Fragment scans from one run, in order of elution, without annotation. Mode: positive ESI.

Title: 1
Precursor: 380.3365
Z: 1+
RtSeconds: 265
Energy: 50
peaks:
  - [126.941, 792]
  - [175.870, 760]
  - [233.755, 1000]
  - [282.049, 931]

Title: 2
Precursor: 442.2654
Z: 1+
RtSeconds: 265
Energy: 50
peaks:
  - [59.049, 661]
  - [70.065, 1000]
  - [110.150, 497]
  - [167.080, 608]
  - [212.105, 689]

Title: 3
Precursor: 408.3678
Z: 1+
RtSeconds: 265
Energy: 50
peaks:
  - [55.071, 961]
  - [62.254, 993]
  - [63.594, 1000]
  - [74.134, 818]
  - [75.665, 923]
  - [83.564, 976]
  - [163.536, 907]
  - [195.648, 981]
  - [358.959, 911]
  - [396.384, 924]

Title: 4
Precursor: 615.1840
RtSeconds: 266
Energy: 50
peaks:
  - [127.172, 117]
  - [366.999, 110]
  - [494.049, 103]
  - [496.148, 652]
  - [497.156, 611]
  - [556.174, 692]
  - [557.161, 144]
  - [575.812, 116]
  - [615.181, 1000]

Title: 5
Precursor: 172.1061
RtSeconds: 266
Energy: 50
peaks:
  - [52.957, 184]
  - [67.054, 618]
  - [109.101, 491]
  - [126.101, 1000]

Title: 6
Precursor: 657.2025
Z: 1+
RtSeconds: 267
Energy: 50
peaks:
  - [78.407, 731]
  - [242.567, 844]
  - [295.672, 773]
  - [426.735, 856]
  - [455.265, 1000]
  - [556.304, 811]

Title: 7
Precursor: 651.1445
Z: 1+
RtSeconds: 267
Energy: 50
peaks:
  - [482.119, 333]
  - [483.128, 340]
  - [496.135, 169]
  - [497.145, 339]
  - [498.149, 440]
  - [501.458, 112]
  - [541.133, 182]
  - [542.145, 251]
  - [557.162, 324]
  - [615.169, 1000]
  - [616.173, 139]
  - [651.150, 302]

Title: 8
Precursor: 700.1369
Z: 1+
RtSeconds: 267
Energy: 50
peaks:
  - [101.394, 928]
  - [138.326, 948]
  - [152.018, 900]
  - [263.325, 1000]

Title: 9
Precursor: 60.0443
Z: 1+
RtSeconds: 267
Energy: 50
peaks:
  - [42.034, 11]
  - [43.018, 310]
  - [60.044, 1000]

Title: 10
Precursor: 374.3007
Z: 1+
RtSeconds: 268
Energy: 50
peaks:
  - [55.714, 930]
  - [60.650, 999]
  - [187.012, 1000]
  - [218.193, 881]

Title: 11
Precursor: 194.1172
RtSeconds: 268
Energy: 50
peaks:
  - [135.044, 1000]
  - [153.133, 169]
  - [168.061, 165]
  - [194.118, 621]

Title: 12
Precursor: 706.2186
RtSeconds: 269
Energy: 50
peaks:
  - [102.998, 456]
  - [116.965, 532]
  - [122.079, 551]
  - [233.774, 537]
  - [557.163, 1000]
  - [616.170, 803]

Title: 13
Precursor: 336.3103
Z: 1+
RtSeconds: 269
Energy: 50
peaks:
  - [51.497, 982]
  - [220.432, 1000]

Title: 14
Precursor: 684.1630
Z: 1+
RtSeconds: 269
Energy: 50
peaks:
  - [94.888, 338]
  - [364.451, 426]
  - [521.139, 1000]
  - [594.171, 434]
  - [638.171, 353]

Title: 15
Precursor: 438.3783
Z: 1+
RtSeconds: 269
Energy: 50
peaks:
  - [89.060, 1000]
  - [100.924, 450]
  - [120.914, 471]
  - [209.765, 545]
  - [281.952, 620]
  - [302.734, 503]

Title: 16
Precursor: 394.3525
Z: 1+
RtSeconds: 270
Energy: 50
peaks:
  - [75.054, 702]
  - [245.016, 820]
  - [304.003, 773]
  - [394.351, 1000]

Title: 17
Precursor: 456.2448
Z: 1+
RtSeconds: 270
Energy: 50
peaks:
  - [55.646, 161]
  - [72.081, 210]
  - [94.621, 189]
  - [110.071, 1000]
  - [214.683, 223]
  - [244.070, 162]
  - [265.352, 176]

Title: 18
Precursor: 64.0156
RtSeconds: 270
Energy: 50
peaks:
  - [40.584, 892]
  - [41.443, 822]
  - [42.437, 919]
  - [45.414, 871]
  - [47.045, 917]
  - [47.732, 885]
  - [47.957, 825]
  - [49.502, 887]
  - [49.627, 958]
  - [50.814, 866]
  - [51.385, 843]
  - [53.521, 811]
  - [53.679, 821]
  - [53.859, 865]
  - [54.944, 996]
  - [55.451, 834]
  - [55.471, 1000]
  - [62.296, 828]

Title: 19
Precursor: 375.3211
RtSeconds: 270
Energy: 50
peaks:
  - [61.591, 976]
  - [82.942, 896]
  - [86.741, 1000]
  - [94.508, 917]
  - [100.797, 930]
  - [167.137, 1000]
  - [168.504, 973]

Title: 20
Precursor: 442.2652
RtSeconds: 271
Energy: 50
peaks:
  - [54.209, 413]
  - [70.065, 1000]
  - [91.653, 460]
  - [96.085, 464]
  - [123.491, 423]
  - [130.495, 475]
  - [301.335, 425]

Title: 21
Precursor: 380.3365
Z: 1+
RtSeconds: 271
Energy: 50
peaks:
  - [67.092, 851]
  - [80.930, 993]
  - [94.356, 1000]
  - [114.067, 821]

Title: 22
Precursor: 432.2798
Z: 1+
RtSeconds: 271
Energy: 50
peaks:
  - [69.024, 864]
  - [314.177, 901]
  - [325.209, 1000]
  - [371.334, 863]

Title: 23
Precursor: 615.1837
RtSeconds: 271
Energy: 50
peaks:
  - [143.058, 114]
  - [220.239, 118]
  - [482.131, 145]
  - [495.145, 109]
  - [496.145, 455]
  - [497.154, 697]
  - [498.150, 257]
  - [556.173, 646]
  - [615.183, 1000]

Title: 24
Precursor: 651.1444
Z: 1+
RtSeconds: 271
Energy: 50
peaks:
  - [316.892, 227]
  - [482.123, 327]
  - [483.129, 533]
  - [497.147, 597]
  - [498.151, 241]
  - [541.128, 312]
  - [542.142, 411]
  - [557.168, 732]
  - [615.172, 1000]
  - [651.144, 375]

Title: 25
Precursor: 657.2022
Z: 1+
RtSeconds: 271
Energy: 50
peaks:
  - [85.742, 970]
  - [108.149, 910]
  - [114.109, 1000]
  - [222.755, 870]

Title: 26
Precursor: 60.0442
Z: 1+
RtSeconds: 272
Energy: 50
peaks:
  - [42.034, 14]
  - [43.018, 357]
  - [60.044, 1000]

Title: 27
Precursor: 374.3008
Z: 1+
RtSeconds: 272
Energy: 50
peaks:
  - [65.663, 909]
  - [73.921, 877]
  - [94.326, 1000]
  - [100.235, 762]
  - [173.523, 833]
  - [313.688, 858]

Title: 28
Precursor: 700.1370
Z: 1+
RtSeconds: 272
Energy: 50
peaks:
  - [121.752, 688]
  - [186.916, 704]
  - [256.821, 916]
  - [377.699, 1000]

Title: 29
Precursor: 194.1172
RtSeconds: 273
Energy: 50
peaks:
  - [45.579, 185]
  - [58.065, 362]
  - [71.803, 182]
  - [135.044, 1000]
  - [194.117, 464]

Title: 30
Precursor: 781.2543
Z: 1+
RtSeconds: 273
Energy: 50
peaks:
  - [101.867, 79]
  - [102.097, 80]
  - [320.977, 88]
  - [497.141, 368]
  - [498.149, 745]
  - [557.164, 871]
  - [616.177, 1000]

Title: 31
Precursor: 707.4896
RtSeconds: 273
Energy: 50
peaks:
  - [120.687, 705]
  - [137.501, 678]
  - [463.618, 792]
  - [498.147, 759]
  - [505.555, 854]
  - [617.179, 1000]

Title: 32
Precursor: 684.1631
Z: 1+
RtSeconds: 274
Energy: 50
peaks:
  - [73.046, 517]
  - [117.896, 332]
  - [121.986, 330]
  - [125.047, 366]
  - [263.029, 351]
  - [521.141, 1000]
  - [571.356, 382]
  - [594.170, 963]
  - [636.765, 400]

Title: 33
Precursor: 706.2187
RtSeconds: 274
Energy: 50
peaks:
  - [74.891, 211]
  - [105.947, 248]
  - [149.925, 238]
  - [426.924, 262]
  - [498.149, 817]
  - [552.296, 267]
  - [557.167, 797]
  - [616.177, 1000]

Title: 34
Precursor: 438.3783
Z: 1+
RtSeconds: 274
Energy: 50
peaks:
  - [50.003, 521]
  - [65.920, 471]
  - [89.060, 1000]
  - [130.002, 488]
  - [155.944, 548]
  - [237.798, 533]

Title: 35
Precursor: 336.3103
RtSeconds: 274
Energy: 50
peaks:
  - [69.035, 981]
  - [70.085, 1000]
  - [72.912, 866]
  - [177.798, 854]

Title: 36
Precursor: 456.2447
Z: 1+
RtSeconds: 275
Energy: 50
peaks:
  - [110.071, 1000]
  - [141.000, 171]
  - [142.043, 179]
  - [217.857, 195]

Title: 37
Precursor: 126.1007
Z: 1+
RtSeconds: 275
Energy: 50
peaks:
  - [109.052, 87]
  - [109.074, 418]
  - [126.101, 1000]

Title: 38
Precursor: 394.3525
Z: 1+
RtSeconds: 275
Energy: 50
peaks:
  - [63.973, 886]
  - [72.323, 832]
  - [75.547, 857]
  - [294.251, 1000]

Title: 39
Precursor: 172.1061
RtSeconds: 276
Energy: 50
peaks:
  - [67.054, 37]
  - [67.895, 12]
  - [85.074, 21]
  - [99.090, 14]
  - [109.074, 96]
  - [109.101, 29]
  - [113.070, 28]
  - [126.101, 1000]
  - [137.069, 29]
  - [172.107, 21]

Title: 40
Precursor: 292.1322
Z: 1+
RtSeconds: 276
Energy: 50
peaks:
  - [60.081, 1000]
  - [112.965, 439]
  - [197.216, 384]

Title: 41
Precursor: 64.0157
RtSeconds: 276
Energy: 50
peaks:
  - [46.495, 1000]
  - [54.454, 983]
  - [59.602, 987]

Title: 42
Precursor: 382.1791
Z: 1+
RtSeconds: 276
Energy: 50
peaks:
  - [96.878, 197]
  - [126.025, 384]
  - [185.098, 1000]
  - [334.297, 208]

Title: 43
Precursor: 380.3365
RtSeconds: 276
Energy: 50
peaks:
  - [55.890, 875]
  - [87.318, 1000]
  - [125.180, 999]
  - [155.457, 883]
  - [162.186, 934]
  - [176.463, 814]
  - [277.457, 854]
  - [368.201, 918]

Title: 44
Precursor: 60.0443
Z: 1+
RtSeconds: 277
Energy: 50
peaks:
  - [42.034, 14]
  - [43.018, 368]
  - [60.044, 1000]

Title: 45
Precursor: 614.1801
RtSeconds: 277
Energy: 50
peaks:
  - [275.089, 37]
  - [301.824, 37]
  - [480.122, 86]
  - [481.129, 180]
  - [495.148, 543]
  - [496.153, 859]
  - [555.167, 801]
  - [614.179, 1000]

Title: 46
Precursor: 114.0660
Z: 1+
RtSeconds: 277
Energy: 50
peaks:
  - [44.049, 906]
  - [114.066, 1000]

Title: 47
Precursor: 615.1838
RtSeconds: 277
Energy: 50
peaks:
  - [481.120, 145]
  - [482.132, 123]
  - [495.147, 102]
  - [496.150, 543]
  - [497.157, 742]
  - [498.149, 144]
  - [556.169, 748]
  - [557.161, 148]
  - [615.182, 1000]

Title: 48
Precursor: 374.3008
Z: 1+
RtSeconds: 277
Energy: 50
peaks:
  - [54.043, 960]
  - [56.006, 915]
  - [325.906, 1000]
  - [335.401, 847]

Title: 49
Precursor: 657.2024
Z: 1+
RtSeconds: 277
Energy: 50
peaks:
  - [116.010, 1000]
  - [443.028, 953]
  - [479.796, 986]
  - [610.614, 980]

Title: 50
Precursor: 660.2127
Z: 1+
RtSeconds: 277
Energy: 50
peaks:
  - [497.144, 304]
  - [498.150, 462]
  - [557.162, 756]
  - [616.175, 1000]

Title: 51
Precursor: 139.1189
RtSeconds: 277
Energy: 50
peaks:
  - [47.053, 161]
  - [77.095, 129]
  - [92.110, 1000]
  - [121.040, 280]
  - [139.123, 877]

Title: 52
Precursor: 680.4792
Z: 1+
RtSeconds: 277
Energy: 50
peaks:
  - [88.258, 951]
  - [101.643, 982]
  - [158.691, 992]
  - [170.466, 931]
  - [171.904, 946]
  - [330.638, 930]
  - [607.730, 1000]

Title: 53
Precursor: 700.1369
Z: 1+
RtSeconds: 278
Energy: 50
peaks:
  - [107.149, 758]
  - [145.675, 780]
  - [196.525, 705]
  - [228.417, 1000]

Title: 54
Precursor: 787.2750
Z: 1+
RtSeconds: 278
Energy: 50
peaks:
  - [497.143, 376]
  - [498.147, 839]
  - [557.162, 920]
  - [616.178, 1000]

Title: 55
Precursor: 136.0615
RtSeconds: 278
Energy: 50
peaks:
  - [62.311, 99]
  - [136.062, 1000]

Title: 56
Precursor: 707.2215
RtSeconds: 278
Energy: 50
peaks:
  - [234.185, 413]
  - [237.271, 345]
  - [243.727, 318]
  - [498.148, 409]
  - [617.177, 1000]

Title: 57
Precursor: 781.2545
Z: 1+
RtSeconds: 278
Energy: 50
peaks:
  - [467.092, 21]
  - [468.103, 41]
  - [469.107, 18]
  - [470.120, 15]
  - [471.128, 20]
  - [482.120, 30]
  - [483.127, 102]
  - [483.959, 16]
  - [496.140, 17]
  - [497.143, 371]
  - [497.235, 20]
  - [498.149, 537]
  - [555.136, 16]
  - [557.163, 751]
  - [616.067, 15]
  - [616.176, 1000]
  - [619.148, 17]
  - [657.206, 21]

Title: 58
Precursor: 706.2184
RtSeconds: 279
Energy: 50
peaks:
  - [498.150, 385]
  - [557.163, 917]
  - [616.176, 1000]
  - [666.197, 264]

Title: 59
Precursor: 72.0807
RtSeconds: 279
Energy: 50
peaks:
  - [52.479, 154]
  - [72.081, 1000]

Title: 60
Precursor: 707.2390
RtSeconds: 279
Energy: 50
peaks:
  - [244.974, 492]
  - [287.698, 573]
  - [469.460, 599]
  - [498.156, 664]
  - [558.167, 992]
  - [617.181, 1000]
  - [702.178, 472]

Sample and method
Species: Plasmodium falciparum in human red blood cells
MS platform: Thermo Orbitrap Exploris 240
Sample: time: 12 h; material: red blood cells; strain: PfD7-GFP; health: infected; treatment: vehicle (DMSO); chromatography: HILIC; Atlantis Premier BEH Z-HILIC (100 x 2.1mm, 1.7um)
Dataset: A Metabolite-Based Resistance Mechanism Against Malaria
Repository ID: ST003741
